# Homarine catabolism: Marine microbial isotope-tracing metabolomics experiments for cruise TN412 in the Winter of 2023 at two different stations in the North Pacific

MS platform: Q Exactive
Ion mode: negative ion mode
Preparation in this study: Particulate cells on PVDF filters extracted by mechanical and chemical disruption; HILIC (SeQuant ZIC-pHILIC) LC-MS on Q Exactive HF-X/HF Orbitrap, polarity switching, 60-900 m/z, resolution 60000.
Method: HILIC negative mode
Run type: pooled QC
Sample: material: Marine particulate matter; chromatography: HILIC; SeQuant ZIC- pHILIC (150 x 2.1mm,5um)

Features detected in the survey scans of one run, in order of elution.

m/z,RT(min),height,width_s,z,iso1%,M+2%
601.804,1.57,5.2e4,6,-,-,-
283.638,1.57,5.1e4,40,-,-,-
325.203,1.57,4.5e4,8,-,-,-
277.145,1.59,8.6e4,10,-,-,-
307.192,1.59,8.1e4,16,-,-,-
61.027,1.59,8.0e4,21,-,-,-
264.169,1.59,5.0e4,8,-,-,-
613.299,1.60,6.8e4,19,-,-,-
138.030,1.60,5.1e4,7,-,-,-
125.071,1.60,4.7e4,6,-,-,-
165.040,1.62,8.7e4,5,-,-,-
117.020,1.62,8.4e4,9,-,-,-
93.045,1.62,6.3e4,14,-,-,-
225.113,1.62,6.0e4,6,-,-,-
349.202,1.63,1.5e5,15,-,-,-
173.118,1.63,1.4e5,5,-,-,-
194.043,1.63,1.3e5,9,-,-,-
363.181,1.63,1.1e5,12,-,-,-
279.160,1.63,1.1e5,14,-,-,-
844.722,1.63,7.5e4,13,-,-,-
683.440,1.63,7.3e4,13,-,-,-
211.134,1.63,6.5e4,8,-,-,-
168.049,1.63,6.4e4,15,-,-,-
281.176,1.63,5.5e4,8,-,-,-
115.039,1.63,5.3e4,28,-,-,-
212.132,1.63,5.2e4,26,-,-,-
167.960,1.63,5.2e4,16,-,-,-
165.091,1.65,2.2e5,5,-,-,-
309.207,1.65,8.9e4,12,-,-,-
199.043,1.65,6.2e4,5,-,-,-
365.197,1.65,5.3e4,17,-,-,-
123.019,1.66,6.4e4,13,-,-,-
279.124,1.66,5.0e4,6,-,-,-
61.017,1.69,1.5e5,12,-,-,-
89.042,1.69,1.1e5,13,-,-,-
177.091,1.71,2.3e5,8,-,-,-
199.098,1.71,6.8e4,9,-,-,-
215.068,1.71,4.2e4,9,-,-,-
351.218,1.72,1.1e5,15,-,-,-
61.036,1.72,5.6e4,6,-,-,-
133.040,1.74,1.9e5,5,-,-,-
119.024,1.74,1.5e5,23,-,-,-
174.078,1.74,1.5e5,9,-,-,-
164.082,1.74,1.1e5,5,-,-,-
98.035,1.74,1.1e5,10,-,-,-
150.030,1.74,8.9e4,11,-,-,-
176.057,1.74,7.1e4,9,-,-,-
147.030,1.74,6.9e4,14,-,-,-
119.035,1.74,6.9e4,56,-,-,-
173.023,1.74,6.8e4,6,-,-,-
147.056,1.74,6.3e4,8,-,-,-
187.073,1.74,6.3e4,9,-,-,-
200.057,1.74,5.2e4,10,-,-,-
206.559,1.74,5.1e4,10,-,-,-
107.049,1.74,4.8e4,15,-,-,-
80.916,1.74,4.8e4,24,-,-,-
131.060,1.74,4.4e4,8,-,-,-
129.045,1.74,4.4e4,8,-,-,-
319.140,1.77,2.8e5,8,-,-,-
159.102,1.77,8.1e4,5,-,-,-
179.034,1.79,1.2e5,7,-,-,-
137.046,1.79,7.3e4,13,-,-,-
163.076,1.79,5.7e4,19,-,-,-
243.100,1.79,4.6e4,7,-,-,-
154.061,1.79,4.5e4,8,-,-,-
180.957,1.79,4.3e4,8,-,-,-
160.084,1.80,7.1e4,6,-,-,-
151.050,1.80,5.3e4,21,-,-,-
216.965,1.82,4.6e4,6,-,-,-
214.968,1.83,1.7e5,6,-,-,-
111.044,1.83,5.4e4,7,-,-,-
138.030,1.85,6.2e4,8,-,-,-
139.076,1.85,5.3e4,6,-,-,-
187.098,1.85,4.9e4,20,-,-,-
732.092,1.85,4.9e4,8,-,-,-
137.071,1.85,4.7e4,19,-,-,-
277.156,1.86,6.8e4,10,-,-,-
165.019,1.86,5.4e4,5,-,-,-
215.010,1.86,5.1e4,9,-,-,-
197.082,1.88,9.7e4,8,-,-,-
151.039,1.88,6.2e4,14,-,-,-
159.007,1.88,6.0e4,7,-,-,-
61.001,1.89,2.2e5,9,-,-,-
157.011,1.89,5.0e4,10,-,-,-
189.089,1.89,4.4e4,13,-,-,-
93.028,1.89,4.2e4,7,-,-,-
243.172,1.91,9.8e4,12,-,-,-
109.051,1.91,8.1e4,13,-,-,-
239.140,1.91,6.2e4,39,-,-,-
183.102,1.91,5.2e4,12,-,-,-
129.091,1.92,3.7e5,7,-,-,-
61.036,1.92,6.7e4,20,-,-,-
417.975,1.92,6.0e4,6,-,-,-
201.149,1.92,5.6e4,7,-,-,-
242.176,1.94,2.3e5,8,-,-,-
185.027,1.94,6.1e4,5,-,-,-
115.050,1.94,5.6e4,25,-,-,-
135.044,1.96,9.5e4,6,-,-,-
125.071,1.96,6.2e4,20,-,-,-
99.055,1.96,4.8e4,7,-,-,-
171.102,1.97,1.8e5,21,-,-,-
145.086,1.97,1.1e5,8,-,-,-
213.964,1.97,9.7e4,5,-,-,-
293.176,1.97,4.9e4,35,-,-,-
212.132,1.97,4.3e4,14,-,-,-
112.984,1.99,8.2e4,6,-,-,-
228.089,1.99,8.1e4,11,-,-,-
218.105,1.99,5.3e4,11,-,-,-
255.100,1.99,5.2e4,10,-,-,-
187.073,1.99,4.3e4,13,-,-,-
166.062,2.00,7.9e4,21,-,-,-
181.086,2.00,7.0e4,8,-,-,-
83.043,2.00,5.5e4,8,-,-,-
601.804,2.00,5.5e4,12,-,-,-
242.105,2.00,4.2e4,19,-,-,-
226.957,2.02,4.5e4,7,-,-,-
143.035,2.03,7.8e4,49,-,-,-
211.073,2.03,6.5e4,52,-,-,-
473.283,2.03,5.4e4,25,-,-,-
110.071,2.03,4.8e4,5,-,-,-
132.039,2.03,4.7e4,9,-,-,-
356.904,2.03,4.6e4,26,-,-,-
227.092,2.05,1.2e5,10,-,-,-
246.930,2.05,4.6e4,12,-,-,-
84.950,2.05,4.1e4,7,-,-,-
73.028,2.06,1.9e5,116,-,-,-
179.034,2.06,7.0e4,4,-,-,-
146.024,2.06,5.8e4,12,-,-,-
300.182,2.08,1.3e5,11,-,-,-
170.996,2.08,5.6e4,18,-,-,-
613.800,2.08,5.1e4,5,-,-,-
147.056,2.08,4.4e4,7,-,-,-
76.987,2.09,2.5e5,5,-,-,-
224.985,2.09,1.3e5,6,-,-,-
138.030,2.09,5.0e4,6,-,-,-
375.130,2.09,4.7e4,6,-,-,-
229.156,2.11,5.8e4,9,-,-,-
125.060,2.11,5.2e4,7,-,-,-
199.007,2.12,1.4e5,5,-,-,-
105.055,2.12,9.0e4,8,-,-,-
193.108,2.14,1.2e5,6,-,-,-
154.087,2.14,9.9e4,12,-,-,-
179.038,2.14,8.9e4,5,-,-,-
283.638,2.14,4.3e4,8,-,-,-
137.023,2.16,1.2e5,5,-,-,-
138.019,2.16,9.8e4,7,-,-,-
180.033,2.16,6.1e4,6,-,-,-
72.992,2.16,4.7e4,12,-,-,-
149.060,2.17,4.1e5,5,1,11,-
129.055,2.17,1.1e5,11,-,-,-
61.027,2.17,8.9e4,22,-,-,-
791.740,2.17,4.6e4,10,-,-,-
132.019,2.17,4.4e4,5,-,-,-
89.013,2.19,1.8e5,11,-,-,-
185.083,2.19,1.2e5,17,-,-,-
183.067,2.19,1.1e5,16,-,-,-
110.024,2.19,6.8e4,13,-,-,-
241.085,2.19,6.0e4,16,-,-,-
125.071,2.19,5.6e4,25,-,-,-
172.070,2.19,5.3e4,7,-,-,-
112.039,2.19,5.2e4,23,-,-,-
187.098,2.19,5.1e4,15,-,-,-
122.035,2.20,4.2e5,32,-,-,-
171.011,2.20,4.1e5,6,-,-,-
96.056,2.20,3.4e5,37,-,-,-
162.067,2.20,3.1e5,25,-,-,-
146.071,2.20,2.8e5,10,-,-,-
172.062,2.20,2.7e5,7,-,-,-
134.071,2.20,2.7e5,6,-,-,-
93.008,2.20,2.4e5,9,-,-,-
135.067,2.20,2.4e5,11,-,-,-
76.987,2.20,2.3e5,8,-,-,-
173.083,2.20,2.1e5,12,-,-,-
161.083,2.20,1.7e5,20,-,-,-
94.040,2.20,1.3e5,6,-,-,-
216.089,2.20,1.2e5,38,-,-,-
110.043,2.20,1.1e5,12,-,-,-
188.094,2.20,1.1e5,10,-,-,-
95.060,2.20,1.1e5,9,-,-,-
210.078,2.20,1.0e5,29,-,-,-
199.073,2.20,9.2e4,17,-,-,-
146.054,2.20,8.7e4,24,-,-,-
117.020,2.20,8.4e4,19,-,-,-
201.089,2.20,8.4e4,20,-,-,-
155.035,2.20,8.1e4,27,-,-,-
76.003,2.20,7.5e4,27,-,-,-
178.062,2.20,6.9e4,6,-,-,-
227.105,2.20,6.3e4,16,-,-,-
66.017,2.20,5.3e4,9,-,-,-
146.046,2.20,5.3e4,8,-,-,-
93.028,2.20,5.1e4,10,-,-,-
243.100,2.20,4.9e4,17,-,-,-
95.024,2.22,4.0e5,21,-,-,-
138.066,2.22,2.9e5,11,-,-,-
99.019,2.22,2.1e5,14,-,-,-
69.008,2.22,1.8e5,10,-,-,-
104.024,2.22,1.5e5,10,-,-,-
213.089,2.22,1.1e5,13,-,-,-
79.029,2.22,9.6e4,9,-,-,-
158.072,2.22,8.9e4,21,-,-,-
